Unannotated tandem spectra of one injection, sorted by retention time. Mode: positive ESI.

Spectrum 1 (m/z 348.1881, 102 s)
strong (>30%): 197.1273 152.0694 110.0595
medium (5-30%): 198.1314 169.1335 153.0728

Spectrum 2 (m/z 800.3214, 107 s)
strong (>30%): 280.0955
medium (5-30%): 540.2098 540.7106 410.1534 345.0748 281.0977 541.2086
weak (<5%): 363.0854 410.6560 283.1032 605.1877

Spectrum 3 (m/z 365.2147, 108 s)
strong (>30%): 169.0961
medium (5-30%): 152.0930 170.0992 197.1271
weak (<5%): 124.0614

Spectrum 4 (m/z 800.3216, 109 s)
strong (>30%): 280.0957
medium (5-30%): 540.2108 540.7112 410.1545 541.2142 281.0972 345.0748
weak (<5%): 410.6552 283.1040 363.0849 605.1891 261.1225

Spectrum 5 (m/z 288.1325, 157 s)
strong (>30%): 261.0977 275.1134 123.0660 245.1028 230.1158 257.1032
medium (5-30%): 233.1031 229.1076 247.1190 201.1130 110.0581 81.0444
weak (<5%): 202.1209 262.1050 258.1105 130.0651 111.0664 187.0973

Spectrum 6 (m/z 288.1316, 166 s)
strong (>30%): 261.0974 275.1128 123.0658 245.1026 230.1153 257.1023
medium (5-30%): 233.1018 229.1082 247.1180 130.0642 110.0580 201.1130 187.0972
weak (<5%): 111.0655 81.0442 258.1098 202.1199 232.0957

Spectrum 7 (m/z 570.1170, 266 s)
strong (>30%): 245.1283 277.9973 232.9758 260.9706
medium (5-30%): 246.1309 204.9808 213.9747 278.9999 120.0807 234.9715 233.9779 231.0011 184.9728 279.9943 291.1463 217.1339
weak (<5%): 156.9763 70.0646

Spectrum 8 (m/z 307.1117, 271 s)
strong (>30%): 307.1140
medium (5-30%): 157.0428 106.9977 142.0859 78.9669 130.0315 118.0321 173.0369 145.0425 113.0589 184.0958 157.1083

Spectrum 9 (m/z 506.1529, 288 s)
strong (>30%): 344.0988
medium (5-30%): 345.0983 307.1137 195.0626 240.0870 279.0660 335.0940 191.0447 291.1464 363.0733 183.0894
weak (<5%): 261.0033

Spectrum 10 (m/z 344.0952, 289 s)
strong (>30%): 344.0976 140.1428 139.0844
medium (5-30%): 342.2397 191.0444 229.1552 182.0402 335.0932 310.0198 195.0633 106.9984 225.1588 196.0932

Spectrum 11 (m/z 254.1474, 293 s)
strong (>30%): 210.0036 254.1497 138.0540
medium (5-30%): 164.1179 164.0160 165.1285 210.1219 238.0001 149.0952 110.0593 166.0318 190.1339 208.1452 194.9806 150.1014

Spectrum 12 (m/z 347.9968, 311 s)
strong (>30%): 329.9919 301.9978 286.9746 241.9768
medium (5-30%): 300.9872 330.9950 269.9713 226.9530 268.9639 272.9409 240.9683 208.9952 283.9873 178.0317 207.9880 257.9179 198.0040 242.9828

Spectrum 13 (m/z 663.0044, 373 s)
strong (>30%): 332.0075 286.0024
medium (5-30%): 313.9970 333.0106 334.0057 243.9915 287.0053 287.9983 314.9995
weak (<5%): 334.1556 130.0640 315.9925 284.0037 271.9861

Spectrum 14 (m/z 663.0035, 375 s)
strong (>30%): 332.0069 286.0023
medium (5-30%): 313.9968 333.0097 334.0044 287.0054 287.9983 243.9918
weak (<5%): 130.0647 271.9874 314.9992 315.9955 285.0135 334.1545

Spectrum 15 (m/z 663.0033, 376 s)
strong (>30%): 332.0075 286.0023
medium (5-30%): 313.9975 333.0095 287.0047 334.0040 243.9918 287.9982
weak (<5%): 130.0647 315.0009 285.0123 284.0034 315.9946 334.1557 271.9846

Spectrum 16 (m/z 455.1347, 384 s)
strong (>30%): 455.1375 425.0909
medium (5-30%): 439.1067 394.1093 409.0976 440.1118 421.0967 426.0961 287.0593 397.0964
weak (<5%): 395.1117 422.1019 393.0987 411.1096 224.0465

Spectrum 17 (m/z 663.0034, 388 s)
strong (>30%): 286.0018 332.0070
medium (5-30%): 287.0043 333.0094 313.9968 243.9913 287.9982 334.0038 130.0644
weak (<5%): 334.1550 237.9986

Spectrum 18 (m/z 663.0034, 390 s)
strong (>30%): 332.0072 286.0019
medium (5-30%): 333.0101 287.0049 334.0031 287.9982 243.9910 313.9974
weak (<5%): 130.0648 334.1545 335.9860 237.9978

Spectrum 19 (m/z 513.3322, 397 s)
strong (>30%): 268.1633 195.1102
medium (5-30%): 151.0966 238.1651 183.0870 269.1662 122.0573 266.1477 95.0338 108.0417
weak (<5%): 106.0261 110.0578 196.1135 267.1506 193.0949 166.0836 181.0718

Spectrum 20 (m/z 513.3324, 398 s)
strong (>30%): 268.1627 195.1102
medium (5-30%): 151.0964 183.0864 238.1652 269.1656 122.0574 95.0340 266.1481
weak (<5%): 110.0574 106.0266 108.0419 193.0946 166.0837 239.1677 196.1130 152.0994

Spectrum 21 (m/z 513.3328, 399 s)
strong (>30%): 268.1631 195.1104
medium (5-30%): 151.0965 238.1646 122.0572 183.0865 269.1667 95.0338 108.0418
weak (<5%): 266.1487 110.0571 106.0259 193.0957 166.0846 196.1139 152.1003

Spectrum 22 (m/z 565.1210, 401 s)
strong (>30%): 565.1227
medium (5-30%): 533.0978 181.0852 291.1465 505.1061 517.0684 550.1012 425.1260 320.9854

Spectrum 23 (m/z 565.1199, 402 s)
strong (>30%): 565.1242
medium (5-30%): 533.0977 181.0860 291.1442 361.0242 517.0669 320.9873 505.1031 472.1219 347.0071 439.1446 498.1021
weak (<5%): 550.1014 534.1016 535.0948 515.0855 485.0916 471.1143

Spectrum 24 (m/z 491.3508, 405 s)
strong (>30%): 216.1829 129.1143
medium (5-30%): 199.1805 217.1859 100.0753 86.0597 73.0517
weak (<5%): 88.0753 246.1808 128.1064 173.1279 161.1048 130.1180 186.1486 87.0667

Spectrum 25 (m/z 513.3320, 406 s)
strong (>30%): 268.1631 195.1104 151.0967
medium (5-30%): 238.1652 183.0866 122.0575 269.1661 95.0339 108.0420 110.0575
weak (<5%): 196.1136 166.0837 152.1009 239.1696 109.0490

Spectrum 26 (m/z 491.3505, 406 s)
strong (>30%): 216.1830 129.1147
medium (5-30%): 217.1866 199.1802 100.0756 86.0597 73.0519
weak (<5%): 246.1814 88.0751 128.1066 173.1287 161.1050 130.1180

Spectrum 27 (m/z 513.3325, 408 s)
strong (>30%): 268.1635
medium (5-30%): 195.1106 151.0970 238.1658 183.0867 269.1669 122.0579 95.0342
weak (<5%): 108.0417 110.0575 196.1135 166.0835

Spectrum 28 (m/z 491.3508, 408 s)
strong (>30%): 216.1834 129.1146
medium (5-30%): 199.1805 217.1866 86.0598 100.0756
weak (<5%): 73.0523 246.1822 88.0752 128.1069 161.1047 186.1484 173.1280 130.1180

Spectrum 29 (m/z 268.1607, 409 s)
strong (>30%): 195.1108 151.0967 183.0866 122.0577 238.1655 268.1634
medium (5-30%): 95.0343 108.0417 196.1135 110.0578 166.0829 239.1679 152.1004 184.0900
weak (<5%): 124.0367

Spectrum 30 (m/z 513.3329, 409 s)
strong (>30%): 268.1637 195.1107
medium (5-30%): 151.0970 238.1659 183.0868 122.0579 269.1664 95.0342
weak (<5%): 108.0425 110.0579 196.1148 239.1691

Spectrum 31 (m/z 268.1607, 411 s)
strong (>30%): 151.0966 195.1102 183.0870 238.1659 268.1631 122.0578
medium (5-30%): 95.0336 196.1110 108.0424 166.0848 152.1012 239.1673 110.0574 206.1520

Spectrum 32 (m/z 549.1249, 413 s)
strong (>30%): 549.1279 501.0720 531.1181
medium (5-30%): 469.0992 473.0751 441.1033 532.1208 502.0753 304.9903 470.0963 437.1281 483.1146
weak (<5%): 533.1160 515.0861 455.1261 442.1082 485.0785 474.0799

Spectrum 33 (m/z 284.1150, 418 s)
strong (>30%): 284.1185
medium (5-30%): 255.9928 130.0652 208.9962 269.9724 86.0594 239.0857
weak (<5%): 167.0590 226.9536 115.0865 195.0952 222.0040 207.9896 153.9956

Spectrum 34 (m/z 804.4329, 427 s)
strong (>30%): 255.1126 283.1073 511.2539
medium (5-30%): 227.1174 229.1546 256.1165 512.2576 380.1601 284.1110
weak (<5%): 493.2445 228.1205 513.2581

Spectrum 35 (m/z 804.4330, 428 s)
strong (>30%): 255.1125 283.1074 511.2539
medium (5-30%): 227.1174 229.1544 256.1159 512.2576 380.1606 284.1104
weak (<5%): 493.2437 228.1209 513.2599 230.1579

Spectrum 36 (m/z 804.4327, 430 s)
strong (>30%): 255.1122 283.1072 511.2541
medium (5-30%): 229.1541 227.1174 256.1163 512.2574 380.1610 284.1106
weak (<5%): 228.1201 381.1644 493.2421 230.1584 513.2609 70.0650

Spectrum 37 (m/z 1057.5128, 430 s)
strong (>30%): 255.1124 283.1073 511.2548
medium (5-30%): 229.1544 380.1606 512.2576 256.1156 284.1106 227.1181 529.2654
weak (<5%): 381.1631 493.2448 513.2608 230.1575

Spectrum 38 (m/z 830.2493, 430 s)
strong (>30%): 255.1125 283.1075 511.2545
medium (5-30%): 227.1174 229.1544 301.9977 256.1155 512.2575 255.9917 380.1605 284.1104
weak (<5%): 283.9866 493.2442 228.1209 381.1628 230.1580 513.2607

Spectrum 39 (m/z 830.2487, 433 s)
strong (>30%): 255.1125 283.1073 511.2546
medium (5-30%): 229.1541 227.1176 256.1155 301.9970 255.9917 380.1601 512.2581 284.1099 283.9874
weak (<5%): 228.1211 183.1492 493.2449 513.2584

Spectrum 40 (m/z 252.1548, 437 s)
strong (>30%): 252.1571 182.0496
medium (5-30%): 250.1126 134.0461 181.0759 209.0707 227.0820 165.0228 183.0521 237.0648 194.0496
weak (<5%): 184.0473 154.0646

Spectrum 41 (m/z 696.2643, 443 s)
strong (>30%): 229.1544 293.0592
medium (5-30%): 70.0647 230.1578 696.2695
weak (<5%): 321.0531 294.0619 183.1487 565.1740

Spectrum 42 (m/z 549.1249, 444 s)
strong (>30%): 549.1291
medium (5-30%): 474.1376 363.0381 181.0860 473.1308 291.1450 459.1156 441.1581 364.0444 521.1361
weak (<5%): 475.1411 261.0760 402.1552 199.0232

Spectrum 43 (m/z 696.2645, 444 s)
strong (>30%): 229.1543
medium (5-30%): 293.0583 70.0648 230.1571 696.2684
weak (<5%): 321.0542 294.0628 183.1487

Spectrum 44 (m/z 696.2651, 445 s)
strong (>30%): 229.1544
medium (5-30%): 293.0592 70.0649 230.1570 696.2700 294.0621
weak (<5%): 321.0536 183.1487

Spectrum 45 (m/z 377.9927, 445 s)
strong (>30%): 329.9920 255.9917
medium (5-30%): 283.9871 330.9954 311.9821 331.9881 210.0038 240.9671 256.9955 268.9623 251.0071 235.9822 144.0432 265.9927 222.0043

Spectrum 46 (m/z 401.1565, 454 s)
strong (>30%): 119.0491
medium (5-30%): 284.0047 370.9984 120.0528 91.0551 265.1067 210.0034 353.0401
weak (<5%): 237.9987

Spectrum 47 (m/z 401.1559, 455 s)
strong (>30%): 119.0486
medium (5-30%): 284.0049 265.1071 210.0040 120.0523 371.0002 91.0536 401.1574 265.9932 237.9986 353.0424

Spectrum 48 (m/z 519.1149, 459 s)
strong (>30%): 519.1159
medium (5-30%): 471.1158 489.0718 425.1100 503.0851 443.0633 490.0748 472.1167

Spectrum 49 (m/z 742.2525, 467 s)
strong (>30%): 229.1543
medium (5-30%): 339.0464 70.0650 742.2565 230.1580 183.1493
weak (<5%): 340.0502 367.0429

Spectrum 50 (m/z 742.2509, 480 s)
strong (>30%): 229.1550
medium (5-30%): 339.0483 70.0652 230.1580 742.2582
weak (<5%): 340.0497 183.1486 367.0417 341.0431

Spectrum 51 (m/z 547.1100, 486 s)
strong (>30%): 547.1131 144.0444
medium (5-30%): 402.1571 517.0674 374.1606 289.0728 307.0826 499.1116 147.0770 403.1589 531.0806 518.0667
weak (<5%): 231.1256

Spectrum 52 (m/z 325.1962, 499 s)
strong (>30%): 263.0819 323.1039 264.0858 325.1993
medium (5-30%): 206.0845 207.0890 291.0779 309.0890 167.0605 235.0852 185.0709 290.9512 205.0753 292.0811 281.0916 195.0559 310.0899
weak (<5%): 180.0802

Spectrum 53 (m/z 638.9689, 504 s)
strong (>30%): 319.9897 277.9792
medium (5-30%): 321.9862 320.9933 262.9560
weak (<5%): 279.9741 278.9818 230.9860 272.9942

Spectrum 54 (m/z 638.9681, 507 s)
strong (>30%): 319.9908 277.9801
medium (5-30%): 320.9935 321.9868 262.9564 279.9767
weak (<5%): 278.9820 272.9950

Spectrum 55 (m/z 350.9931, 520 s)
strong (>30%): 221.0379 254.0172
medium (5-30%): 272.0286 222.0409 350.9962 303.0050
weak (<5%): 258.0074 302.0427

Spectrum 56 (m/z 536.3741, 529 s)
strong (>30%): 294.1783 265.1881 221.1255
medium (5-30%): 106.0259 134.0570 177.1122 209.1025 264.1801 295.1805 266.1914 120.0412
weak (<5%): 110.0567

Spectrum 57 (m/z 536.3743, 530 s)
strong (>30%): 294.1782 265.1883 221.1258
medium (5-30%): 106.0261 134.0576 295.1817 209.1020 264.1809 177.1115 266.1919 120.0413 222.1298

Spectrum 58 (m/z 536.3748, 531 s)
strong (>30%): 294.1782 265.1878 221.1252
medium (5-30%): 134.0574 106.0257 295.1809 209.1022 177.1125 264.1803 266.1939 120.0410
weak (<5%): 135.0632

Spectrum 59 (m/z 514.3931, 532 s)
strong (>30%): 243.2061 99.0913 226.2035
medium (5-30%): 225.1958 244.2094 83.0722 183.1495 100.0970 242.1998 127.1113 207.1864 227.2063
weak (<5%): 100.0757 144.1387

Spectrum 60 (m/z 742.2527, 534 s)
strong (>30%): 339.0467 229.1546
medium (5-30%): 514.1093 340.0487 486.1138 742.2576 70.0644 341.0428 230.1574 515.1118 367.0434
weak (<5%): 183.1492

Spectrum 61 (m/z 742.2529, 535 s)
strong (>30%): 339.0475 229.1547
medium (5-30%): 514.1108 340.0506 486.1172 742.2571 70.0649 230.1582 341.0462 515.1113 367.0432 183.1481
weak (<5%): 239.0855

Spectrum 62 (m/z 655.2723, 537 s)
strong (>30%): 655.2772
weak (<5%): 326.2095

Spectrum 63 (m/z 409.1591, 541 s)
strong (>30%): 409.1631
medium (5-30%): 328.1125

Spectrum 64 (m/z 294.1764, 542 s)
strong (>30%): 106.0266 209.1026 221.1261 177.1127 264.1807
medium (5-30%): 294.1796 107.0320 178.1173 110.0583 265.1859 222.1301 232.1699
weak (<5%): 148.0726 120.0417 121.0497

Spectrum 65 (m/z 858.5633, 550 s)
strong (>30%): 585.3655 512.3140 312.1604 330.1707
medium (5-30%): 586.3688 555.3677 348.1813 397.2137 513.3184 384.2059 556.3730 411.2294 399.2288
weak (<5%): 313.1630 468.2998 587.3714 313.1198 283.1700

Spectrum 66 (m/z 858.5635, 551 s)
strong (>30%): 585.3661 512.3138 312.1599 330.1714
medium (5-30%): 586.3694 555.3691 397.2136 348.1825 513.3164 384.2055 411.2300 556.3715 313.1641
weak (<5%): 313.1197 399.2278 331.1755 468.2998 587.3719

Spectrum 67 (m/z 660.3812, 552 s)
strong (>30%): 105.0698 121.0648 387.1813
medium (5-30%): 267.1234 388.1858 129.0545 244.2147 106.0733 147.0655
weak (<5%): 93.0700 111.0447 122.0684 69.0334 268.1276 83.0490 119.0489 157.1461

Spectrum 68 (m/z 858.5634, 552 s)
strong (>30%): 585.3650 512.3134 312.1601 330.1714
medium (5-30%): 586.3687 555.3684 397.2132 348.1818 513.3171 384.2060 556.3712 399.2288 411.2300 587.3691 313.1630
weak (<5%): 468.2995 331.1746 313.1194

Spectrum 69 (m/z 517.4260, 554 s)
strong (>30%): 244.2249 198.2221
medium (5-30%): 157.1465 245.2283 199.2257 227.2131 86.0601
weak (<5%): 114.0916 100.0758 73.0524 128.1074 156.1393 189.1359 243.2075 158.1501 127.1110

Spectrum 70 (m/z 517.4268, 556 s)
strong (>30%): 244.2245 198.2220
medium (5-30%): 157.1464 245.2294 199.2259 86.0603 227.2128
weak (<5%): 114.0916 100.0760 73.0523 156.1387 158.1499 88.0764 189.1367 128.1075

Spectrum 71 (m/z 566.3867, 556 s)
strong (>30%): 296.1951
medium (5-30%): 223.1421 179.1283 244.2150 211.1183 266.1973 297.1982 95.0340 157.1464
weak (<5%): 108.0421 555.3688 312.1603 227.2122 122.0577 194.1161 245.2181

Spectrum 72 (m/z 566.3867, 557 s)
strong (>30%): 296.1950
medium (5-30%): 223.1421 179.1283 244.2150 211.1182 266.1969 297.1980 157.1463 95.0342
weak (<5%): 312.1604 108.0422 245.2188 227.2124 555.3668 194.1158 330.1709

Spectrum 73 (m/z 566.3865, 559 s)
strong (>30%): 296.1950
medium (5-30%): 223.1423 179.1284 244.2152 211.1186 266.1974 297.1986 157.1461 95.0342
weak (<5%): 227.2126 312.1603 108.0420 330.1699 555.3689 245.2184 512.3156 274.2130 122.0579

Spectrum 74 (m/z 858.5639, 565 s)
strong (>30%): 585.3654 512.3135 312.1606
medium (5-30%): 586.3691 330.1713 555.3687 397.2142 348.1826 513.3164 556.3711 384.2052 331.1736
weak (<5%): 411.2297 313.1612 399.2263 587.3683 468.3002 313.1199

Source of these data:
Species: Burkholderia
MS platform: impact
Time: 48 h
Medium: LB
Genotype: hmgA variant
Extract: ethyl acetate
Strain: Burkholderia cenocepacia J2315 hmgA variant
Dataset: Burkholderia trimethoprim LB
